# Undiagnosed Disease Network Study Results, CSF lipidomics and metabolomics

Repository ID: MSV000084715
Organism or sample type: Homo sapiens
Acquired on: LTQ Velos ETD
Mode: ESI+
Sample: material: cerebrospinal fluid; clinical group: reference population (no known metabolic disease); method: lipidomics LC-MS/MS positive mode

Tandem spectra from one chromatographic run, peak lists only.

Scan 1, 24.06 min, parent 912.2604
431.0593 999
433.0494 924
432.0595 895
357.0729 582
430.1068 399
434.0399 363
358.0540 360
359.0493 334
356.0681 261
343.0100 257
355.0705 233
429.0717 220
435.0496 165
344.0117 153
895.2020 141
283.0301 125
344.9888 118
342.1022 110

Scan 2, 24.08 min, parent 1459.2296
1337.0636 999
1353.0176 320
1411.1360 317
1323.0199 313
1336.1472 268
1249.0027 222
1425.1395 202
1410.4183 145
1234.9604 116
1427.0326 116
1322.1753 103
1351.9979 89
1443.1188 83
1248.0684 70
1263.1943 62
1161.0494 59
1234.0145 49
1424.0353 46

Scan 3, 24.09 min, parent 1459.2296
1336.1687 999
1322.0945 365
1410.1786 349
1352.0754 271
1335.2986 250
1248.0924 247
1424.0864 206
1409.3608 113
1426.0378 106
1234.1337 93
1262.1710 78
1351.1808 73
1442.3177 69
1321.1257 68
1160.1414 61
1441.5953 52
1247.1111 52
1233.1432 39

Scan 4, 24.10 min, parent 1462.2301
1339.2140 999
1413.2444 446
1338.4015 433
1325.1521 303
1355.2271 292
1427.0997 217
1251.1509 198
1429.2045 141
1354.3929 129
1337.2433 120
1412.3870 110
1324.2637 101
1237.1771 97
1265.1980 69
1445.3877 68
1323.1577 59
1264.4919 53
1249.2080 53

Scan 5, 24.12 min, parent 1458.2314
1335.1512 999
1409.0422 586
1321.0096 498
1247.0778 308
1351.1359 304
1334.5281 278
1233.0308 153
1425.0692 149
1423.0834 116
1440.8448 99
1261.0950 83
1350.2595 77
1159.0376 57
1173.0983 44
1145.0259 36
1321.6415 30
1424.2010 29
1407.7059 22

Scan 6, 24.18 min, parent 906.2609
355.0704 999
341.0184 851
221.0848 709
359.0292 551
281.0518 462
149.0451 451
429.0896 317
225.0436 305
299.0623 287
285.0105 226
239.0954 196
415.0364 179
400.9855 172
207.0331 128
266.9992 126
147.0657 122
344.9762 77
326.9672 53

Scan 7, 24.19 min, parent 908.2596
221.0846 999
355.0705 980
341.0181 874
149.0451 666
281.0519 640
357.0682 611
359.0296 608
356.0710 521
343.0159 481
225.0434 457
299.0616 428
342.0192 390
285.0110 297
361.0260 288
239.0960 282
429.0900 252
360.0294 232
282.0520 223

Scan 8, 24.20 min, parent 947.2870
928.8871 999
911.7082 812
929.7289 458
926.9366 416
889.6664 360
861.7023 275
495.7573 267
909.5994 208
887.3542 206
370.4194 193
931.3257 184
705.2812 178
901.7194 155
932.7012 153
927.6488 153
834.5113 151
923.7968 146
708.8214 145

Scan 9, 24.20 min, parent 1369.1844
1337.1919 999
1336.5681 197
1249.1631 123
1353.1732 106
1248.4939 59
1352.5471 27
1175.0443 27
1335.6461 22
1161.0610 21
1338.1938 19
1263.1577 12

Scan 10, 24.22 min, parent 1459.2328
1336.9460 999
1410.9401 579
1323.0851 416
1353.0139 239
1249.0454 208
1442.9308 137
1427.0938 135
1234.9597 134
1322.1659 104
1425.3038 92
1424.5980 89
1263.0911 72
1352.2736 68
1248.0243 64
1161.0447 58
1335.2729 50
1174.9077 37
1262.1570 34

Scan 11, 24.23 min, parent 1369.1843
1336.1886 999
1335.5121 220
1248.1984 205
1352.1902 139
1247.2557 36
1174.1543 32
1351.2069 27
1337.1443 24
1160.1404 21
1262.1025 13

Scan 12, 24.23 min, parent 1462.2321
1339.1489 999
1413.1321 721
1325.0620 515
1338.4479 502
1355.1367 359
1251.1289 265
1412.4822 256
1429.1411 255
1427.1251 226
1445.1055 221
1237.0551 177
1337.5105 149
1354.2806 135
1324.1633 119
1250.2617 109
1323.0935 77
1265.1951 73
1163.1722 72

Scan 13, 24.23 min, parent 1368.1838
1335.0480 999
1247.0052 175
1350.9978 140
1333.8669 36
1173.0380 29
1159.0507 23
1261.2125 20
1336.0131 11

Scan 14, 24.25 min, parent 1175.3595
237.0796 999
238.0800 198
239.0764 107
223.0629 100
207.0708 82
163.0607 55
827.4888 45
160.1640 43
163.1972 40
207.1692 38
464.1822 37
212.7510 35
215.0504 34
95.0419 34
110.1108 31

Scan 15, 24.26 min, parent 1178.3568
237.0798 999
238.0807 400
239.0765 215
222.0882 82
498.8183 76
636.6157 68
766.6070 62
111.0447 61
163.8837 61
531.1827 61
1102.6168 61
179.1905 60
284.1300 59
165.0279 56

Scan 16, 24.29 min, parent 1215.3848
1164.4128 999
1196.8832 659
1081.7517 655
1157.5760 624
1175.2357 585
1107.2955 498
1176.8175 452
1162.6584 350
1125.6458 304
1130.2786 238
535.3889 130

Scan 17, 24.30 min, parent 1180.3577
1180.3729 999
1131.1862 487
1129.5774 27
1131.9039 8
1117.0759 7
907.1598 6
909.2532 5

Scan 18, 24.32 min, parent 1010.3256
237.0430 999
311.0732 165
355.0399 121
371.0413 120
607.1136 85
429.0511 75
445.0902 74
385.0530 72
681.1349 70
459.0792 67
533.0421 64
281.0089 46
755.1692 45
341.0021 42
829.1834 35
519.0526 31
207.0300 31
503.0322 28

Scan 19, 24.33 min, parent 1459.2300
1335.9771 999
1423.9778 509
1410.0726 369
1322.0658 353
1248.0631 199
1352.1844 198
1234.0619 173
1425.9132 155
1321.2949 131
1351.3307 86
1409.1451 84
1442.1091 75
1159.9956 71
1247.0681 62
1334.4818 40
1262.1973 40
1159.0253 29
1174.0341 28

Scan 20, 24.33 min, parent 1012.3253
237.0800 999
238.0806 248
239.0765 151
223.0645 57
311.0987 52
207.0692 36
221.0849 32
225.0445 29
163.0609 23
281.0518 20
207.0328 19
312.0997 18
149.0451 16
224.0645 13
313.0961 12
355.0711 11

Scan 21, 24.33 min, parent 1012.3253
237.0626 999
238.0648 282
239.0516 158
311.0701 135
371.1849 103
355.1513 96
312.0684 76
372.0747 58
445.0333 54
429.1725 54
356.1313 52
385.0748 50
608.1945 44
459.0919 43
446.0503 42
281.0477 41
609.1848 40
313.0690 39

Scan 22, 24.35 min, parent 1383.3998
1335.2809 999
1333.8561 422
1334.6005 336
1349.1686 303
355.0872 265
429.0770 242
341.0415 234
430.1194 233
356.1199 224
431.0735 222
503.1819 151
445.1033 132
505.2374 120
504.1541 119
356.8986 108
281.0144 102
1206.6995 85
1332.5118 83

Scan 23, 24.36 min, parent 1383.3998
1334.2878 999
429.1317 599
503.1074 336
355.0725 298
1333.3354 189
430.0925 179
1347.8601 154
1294.9814 142
356.0484 137
504.1882 128
1348.5483 91
341.0409 88
324.9401 86
281.1649 83
578.1422 83
1332.1810 80
282.1018 71
520.0154 61

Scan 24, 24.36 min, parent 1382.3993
1333.2932 999
429.1123 849
355.0188 712
503.0707 477
1347.3641 406
1332.3999 404
1294.0361 221
1331.5146 162
341.0620 145
281.0923 109
445.1084 101
371.2681 84
1111.2068 77
415.1423 76
327.0964 73
577.1190 71
1037.1575 68
1322.2990 47

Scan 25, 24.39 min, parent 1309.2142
1277.1155 999
1189.1649 243
1293.0983 237
1188.3212 60
1101.1309 42
1115.1709 38
1275.6737 35
1278.1810 17
1026.9785 14
1114.0631 14
1187.3549 13
1291.5775 11

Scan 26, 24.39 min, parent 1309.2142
1276.1356 999
1292.0775 238
1188.0894 222
1275.4047 177
1114.1608 46
1100.1088 43
1187.0951 43
1276.8079 36
1293.0647 15
1202.2657 15
1290.8632 13
1113.3495 12

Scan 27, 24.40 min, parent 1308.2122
1275.1420 999
1187.0223 336
1291.0345 261
1274.5081 181
1112.9987 66
1099.0023 54
1273.5300 26
1024.9489 18
1201.2397 13

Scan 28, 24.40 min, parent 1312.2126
1279.1187 999
1278.3987 226
1295.0599 222
1191.0382 214
1190.2268 60
1294.1554 38
1117.0369 35
1103.1445 28
1102.4633 25
1189.2573 22
1205.1313 22
1116.0479 16
1280.2092 15
1101.0623 15

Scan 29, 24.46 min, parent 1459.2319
1338.0144 999
1426.1659 312
1324.2024 298
1412.2825 257
1354.2280 245
1250.2206 158
1428.0084 142
1353.5696 107
1443.7021 95
1249.1503 87
1323.0121 84
1444.5071 69
1264.2076 63
1411.2563 60
1338.8611 58
1236.1510 52
1425.2128 45
1336.2594 40

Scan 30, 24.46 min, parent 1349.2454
1127.3334 999
1010.8962 861
926.9131 641
1261.3948 577
1213.1870 528
1151.4475 525
866.9054 504
1050.2192 439
1286.3354 390
1224.1627 370
1053.1359 365
1025.7043 344
1121.7198 286
1289.7096 283
1263.7524 274
1048.6349 243
1107.9603 224
681.1207 217

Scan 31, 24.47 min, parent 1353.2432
1265.1378 999
1301.9518 946
1175.0959 782
759.4875 749
1013.0161 558
1337.1045 555
1333.9441 504
1130.9471 492
1334.9678 452
1265.9156 437
1188.8707 431
1101.9398 346
1336.4684 302
1292.6119 267
1262.9360 257
373.1405 239
1241.8483 226
1293.5061 212

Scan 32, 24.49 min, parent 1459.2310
1337.0972 999
1353.1418 312
1425.2791 300
1411.1451 298
1323.0806 248
1249.1766 207
1336.1254 151
1410.4781 126
1426.9005 111
1443.0326 103
1235.1005 102
1352.4374 95
1424.5205 94
1248.1860 79
1263.1199 62
1322.1138 61
1161.1096 47
1335.1919 40

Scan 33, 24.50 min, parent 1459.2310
1336.0376 999
1352.2067 286
1410.3026 275
1322.1173 264
1424.2273 256
1248.1301 223
1426.2313 133
1351.4240 123
1442.2196 114
1234.0519 106
1409.6344 105
1262.1924 98
1423.5499 79
1247.3036 61
1321.1857 54
1160.0856 54
1336.7502 53
1334.5845 42

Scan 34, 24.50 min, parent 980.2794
281.0519 999
341.0186 909
221.0849 887
355.0707 831
149.0452 635
299.0623 596
359.0294 581
225.0434 449
415.0378 426
285.0103 250
429.0896 240
239.0956 230
147.0660 203
207.0329 175
400.9857 172
266.9997 157
344.9772 146
326.9663 114

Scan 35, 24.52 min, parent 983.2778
221.0847 999
281.0518 974
149.0451 963
341.0183 714
355.0705 619
225.0433 575
356.0710 500
299.0622 499
359.0289 492
342.0188 488
357.0688 434
282.0523 427
343.0170 416
147.0658 340
283.0492 338
360.0299 321
222.0852 319
239.0955 280

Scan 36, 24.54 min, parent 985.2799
149.0452 999
221.0849 980
343.0163 786
281.0519 774
283.0492 726
357.0686 684
282.0524 592
223.0814 531
341.0185 524
361.0270 517
299.0622 503
342.0193 502
225.0434 491
222.0854 469
356.0716 443
301.0597 438
355.0708 415
358.0689 395

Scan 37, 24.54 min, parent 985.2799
431.0870 999
505.1215 791
432.0991 596
506.1312 581
430.1152 565
281.0576 547
283.0661 494
429.1028 457
507.1027 453
357.0840 438
504.1666 401
282.0609 372
433.0953 360
356.1075 304
355.1107 300
503.1527 268
967.3397 255
343.0467 241

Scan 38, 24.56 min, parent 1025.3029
937.0515 999
965.3208 548
993.7332 529
668.9453 478
797.9053 419
622.3615 314
1011.6508 309
327.1270 309
801.8348 296
596.8661 211
663.4932 208
1007.0696 203
803.7842 200
741.6058 171
581.2963 161
940.7825 147
937.9425 105
887.7905 63

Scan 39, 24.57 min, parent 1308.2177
1276.0854 999
1292.0969 723
1188.0712 630
1291.4741 334
1275.4482 285
1187.0975 159
1100.1007 141
1202.0839 134
1260.2629 73
1114.0748 72
1113.1569 43
1011.8682 39
1026.0752 38
1099.1390 35
1220.9836 35
1292.8175 32
1201.3147 31
1024.9917 23

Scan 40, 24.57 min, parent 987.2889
431.0961 999
507.0750 917
433.0540 901
432.0647 895
283.0378 773
506.0933 767
505.0958 716
357.0493 598
508.0850 506
434.0680 461
284.0217 446
430.0771 433
282.0563 419
969.2571 414
358.0891 383
281.0853 382
343.1035 370
359.0750 319

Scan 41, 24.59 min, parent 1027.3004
978.2925 999
997.8643 522
938.8999 453
939.9719 258
977.1657 241
994.3186 184
971.7362 174
281.1370 164
1012.7543 163
356.0310 150
429.0737 145
991.2836 139
865.3679 127
355.2037 114
966.3334 112
237.1851 107
941.7881 104
503.2960 98

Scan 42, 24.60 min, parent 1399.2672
1277.2037 999
1293.2478 345
1365.1567 339
1276.4741 336
1351.2102 305
1189.1309 303
1263.2057 301
1367.2413 166
1292.4753 158
1175.1096 148
1383.1178 142
1188.1630 91
1275.3195 88
1101.0879 87
1350.5664 75
1203.2234 64
1115.2050 59
1262.4492 52

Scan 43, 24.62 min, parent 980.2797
281.0516 999
341.0185 954
221.0847 871
355.0704 853
299.0620 668
149.0450 664
359.0291 635
225.0433 496
415.0373 466
285.0100 285
147.0659 218
239.0955 215
429.0892 213
207.0325 201
400.9851 168
344.9763 161
266.9996 135
326.9664 106

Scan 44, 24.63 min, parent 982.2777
221.0847 999
281.0515 921
149.0451 912
341.0182 736
355.0703 728
299.0623 505
359.0291 482
225.0434 468
342.0187 386
282.0518 322
415.0371 308
357.0684 307
343.0168 302
356.0719 287
283.0489 263
239.0949 254
147.0659 252
285.0099 249

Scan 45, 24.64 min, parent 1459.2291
1337.1915 999
1425.3447 465
1353.0343 299
1336.3201 264
1411.2028 228
1249.2275 211
1323.2682 204
1424.6143 188
1263.1467 184
1427.0140 155
1443.3828 120
1322.6381 89
1410.3564 76
1235.0747 64
1248.2283 41
1442.7726 40
1335.1056 37
1247.0834 34

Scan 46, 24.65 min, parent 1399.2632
1276.0891 999
1292.0830 295
1275.1017 235
1188.0511 219
1350.0214 217
1262.0963 155
1364.2189 144
1291.1569 83
1174.0656 79
1100.0250 75
1187.0741 69
1366.3016 62
1382.2057 60
1261.1440 43
1114.0348 42
1365.5660 40
1363.4807 40
1202.1270 36

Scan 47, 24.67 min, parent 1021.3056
992.7728 999
889.5289 930
983.7771 842
487.5116 681
870.8876 652
982.9608 612
986.4366 587
995.6976 582
919.9340 483
663.6591 468
869.6965 458
997.7728 416
974.8989 401
629.4571 379
717.4614 374
374.2536 372
1007.9557 355
978.3692 324

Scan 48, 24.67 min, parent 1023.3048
963.8002 999
673.4377 914
1008.5464 528
984.9487 525
502.2647 456
912.9171 417
979.5886 400
895.4344 372
651.7976 341
498.4448 328
1012.7404 255
853.6635 253
282.2885 247
799.9297 244
975.9899 243
337.2731 208
720.2589 150
355.2277 127

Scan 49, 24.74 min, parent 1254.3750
1205.2744 999
1204.0511 59
1205.8959 31
1203.2612 30
983.3776 24
981.4048 19
982.3924 16
1221.3326 12
1190.6414 11

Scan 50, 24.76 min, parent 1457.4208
1335.0967 999
1409.3011 724
1408.6506 629
1351.0973 604
429.1198 425
1423.2083 273
355.1210 223
431.1389 164
1407.6144 148
504.1581 133
503.1934 125
1321.1161 112
356.1254 106
1441.2688 101
1351.7186 97
430.1398 93
502.4048 91
1425.1537 87

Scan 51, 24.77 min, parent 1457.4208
1408.3835 999
355.1161 317
429.1497 315
1407.3523 306
430.1530 228
356.1780 179
503.0884 170
1422.3228 140
341.0853 138
504.2187 109
371.0957 80
1186.2939 72
324.8843 65
1392.3187 63
342.1035 59
1405.5345 59
1440.2716 55
578.1743 52

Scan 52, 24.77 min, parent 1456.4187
1407.3204 999
1406.3480 717
429.0775 618
355.1524 433
503.0718 352
341.0946 227
577.1063 213
1391.2654 192
1421.3849 169
1419.1930 150
1405.0287 138
1368.0974 128
1366.2776 113
1410.4818 94
1420.4611 93
445.2242 89
359.0208 82
1367.1445 79

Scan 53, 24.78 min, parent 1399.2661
1278.1608 999
1294.2556 466
1277.2560 364
1190.1799 287
1366.0526 256
1352.3081 223
1264.2003 164
1189.1931 106
1176.2366 95
1384.1624 81
1293.3949 75
1368.2844 68
1292.6514 66
1276.2072 61
1351.6366 59
1188.2051 59
1102.1088 43
1101.1348 42

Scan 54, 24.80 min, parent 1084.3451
237.0221 999
311.1555 275
238.0991 271
355.1350 138
830.2758 101
608.2223 99
312.2946 99
460.1427 96
429.0065 91
607.1634 86
356.0629 84
445.1420 82
756.3500 81
370.9987 81
341.0154 72
372.1311 70
281.1998 70
459.2416 70

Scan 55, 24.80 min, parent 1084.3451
237.0578 999
311.0749 210
371.0399 162
355.0061 120
445.0557 119
429.0782 100
459.1657 98
903.2772 92
681.1910 78
607.2354 78
281.0703 77
533.1100 72
340.9592 67
755.2041 66
385.1705 65
503.0961 54
519.1970 39
977.3068 39

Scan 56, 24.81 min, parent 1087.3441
237.0917 999
238.1387 487
239.0456 218
311.2069 180
385.3052 136
372.1520 120
683.3622 116
1055.4052 116
431.2141 103
432.0621 90
461.1940 85
535.3326 81
355.0994 74
905.7590 72
980.3333 72
373.1497 71
371.0314 69
356.1810 67

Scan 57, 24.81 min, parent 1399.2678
1277.1783 999
1293.1187 490
1276.3947 244
1263.0677 241
1351.1810 164
1189.1334 160
1365.2129 158
1188.4720 103
1101.0686 67
1175.1884 63
1291.7821 60
1350.3619 55
1275.2667 51
1399.2472 42
1261.8612 41
1383.2651 41
1382.2803 37
1203.1869 35

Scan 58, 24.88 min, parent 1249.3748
1200.3330 999
1216.1755 354
1199.5785 296
1232.2250 85
1128.1075 79
1142.1713 61
978.3221 47
1231.4866 32
1127.4318 31
1054.2620 26
1198.3525 25
977.3138 23
1214.9041 22
1160.9626 19
1040.2351 15
903.1609 14
311.2045 12
1186.4177 10

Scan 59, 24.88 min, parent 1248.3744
1199.1537 999
1215.0333 337
1230.9836 127
1127.0431 96
977.2333 52
1039.0668 28
1141.3091 27
1053.0110 24
903.2180 23
1159.9265 21
311.0804 15
1140.5132 15
965.1143 13
1197.3937 13
681.1692 12
1185.2404 11

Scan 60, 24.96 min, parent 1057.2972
355.0919 999
356.0650 749
357.0359 634
1040.1479 429
281.0342 404
429.0560 372
431.0640 365
430.0711 364
505.0964 348
504.0896 333
282.0395 267
503.1510 259
358.0353 244
506.0912 214
283.0090 193
432.0451 183
340.9718 152
266.9932 146

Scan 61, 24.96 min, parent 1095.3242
1041.8499 999
1075.9719 960
855.5580 791
813.7964 679
1050.8151 514
1078.6970 401
1060.6323 335
754.4368 327
489.2516 308
707.5427 245
945.9942 225
1066.4592 200
699.7924 140

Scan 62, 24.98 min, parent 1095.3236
1035.6389 999
1077.3851 928
1068.6277 554
1061.9457 485
1049.0562 397
1060.8098 367
729.4813 348
683.0508 308
1084.5488 304
1069.8230 276

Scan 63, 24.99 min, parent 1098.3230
1039.7229 999
1038.2150 216
1040.3889 124
1074.7469 120
1053.7263 88
818.7172 68
1063.5682 55
1052.2504 48

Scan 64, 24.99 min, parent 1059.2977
1059.2858 999
357.0655 179
356.0581 124
355.0757 117
1042.1390 108
358.0562 101
431.0936 82
505.0905 67
432.0706 67
281.0240 64
506.1226 63
283.0413 62
430.0506 55
504.1183 50
429.0769 49
282.0256 46
507.2105 42
359.1520 40

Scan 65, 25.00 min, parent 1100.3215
1074.8817 999
1051.5024 836
1041.8002 730
1040.9609 716
756.6968 659
1012.2000 657
1016.4117 390
1075.8865 367
877.8632 350
791.3560 343
1071.8835 285
924.0558 274
1083.6245 270
1065.7280 235
1082.4501 234
829.1091 230
237.0752 224
1056.4919 218

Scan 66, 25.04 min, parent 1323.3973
237.0799 999
238.0807 190
223.0634 102
239.0762 84
207.0698 66
225.0458 43
281.0537 43
311.0989 41
163.0604 36
149.0454 28
207.0316 26
299.0647 21
526.1037 21
453.5245 20
224.0603 19
858.5726 19
101.9449 19
979.7665 19

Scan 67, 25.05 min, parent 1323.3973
237.0797 999
238.0811 146
223.0635 104
311.0989 61
207.0336 39
149.0452 34
207.0694 34
355.0648 30
163.0605 30
281.0466 25
225.0454 24
221.0837 23
161.1713 21
155.1868 21
733.2285 21
1168.7523 21
1179.8258 21
353.6932 20

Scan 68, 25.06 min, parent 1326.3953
237.0798 999
238.0808 311
239.0765 269
223.0647 108
207.0689 50
311.0974 49
322.7915 41
158.8959 38
224.0602 35
625.3361 35
454.7021 35
338.6975 35
1306.4739 34
347.3205 33
285.0975 33
1052.3705 32
150.9068 32
1052.2833 32

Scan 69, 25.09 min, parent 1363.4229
1344.7950 999
1333.7031 590
1323.2413 589
1310.5131 577
1345.8629 503
1304.1895 462
1294.6610 430
672.7608 368
1113.2953 325
1295.6075 303
1245.6050 295
1309.6210 275
1327.5117 245
1299.6019 193
1014.8357 182
831.1505 171

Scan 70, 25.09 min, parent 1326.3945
1279.4558 999
1278.8062 454
1277.6794 62
1055.4688 32
1057.3462 31
1276.7628 20
1056.4122 19
1265.1772 15
981.4483 12
982.5333 10
1054.4692 10

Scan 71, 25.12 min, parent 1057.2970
355.1185 999
357.0422 996
356.0470 825
430.0776 588
1040.3137 559
281.0073 458
431.1011 451
504.1119 450
282.0443 375
503.0665 319
505.0356 302
429.0286 286
506.0942 221
341.0614 191
342.0902 186
266.9865 185
358.0514 167
300.1841 159

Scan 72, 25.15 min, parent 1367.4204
503.1480 999
578.1688 901
1349.9283 814
520.2777 727
341.1183 685
1085.0901 634
446.1805 593
1119.1407 555
324.9949 439
1279.1028 431
1021.7939 374
1070.9338 298
355.1075 286
430.2805 170

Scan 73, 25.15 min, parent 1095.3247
1075.9669 999
1060.2866 914
1081.6420 767
1077.7926 723
869.9941 612
1091.6079 515
1037.0260 493
1088.3018 472
1076.7622 449
805.5403 423
1083.6068 385
564.2883 363
964.6199 310
1043.7858 303
1051.6013 292
1079.1127 290
1065.5546 268
1073.7504 267

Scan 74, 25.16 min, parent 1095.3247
1074.9280 999
924.0031 549
1075.9296 465
1086.1331 407
1035.7611 372
1048.6831 327
1077.7904 296
885.7830 249
817.9711 233
955.8648 175
1052.6176 142
1084.6370 139
1059.6685 139
1077.0044 131
1007.7274 129
925.8882 105
1066.5580 96
1072.7136 91
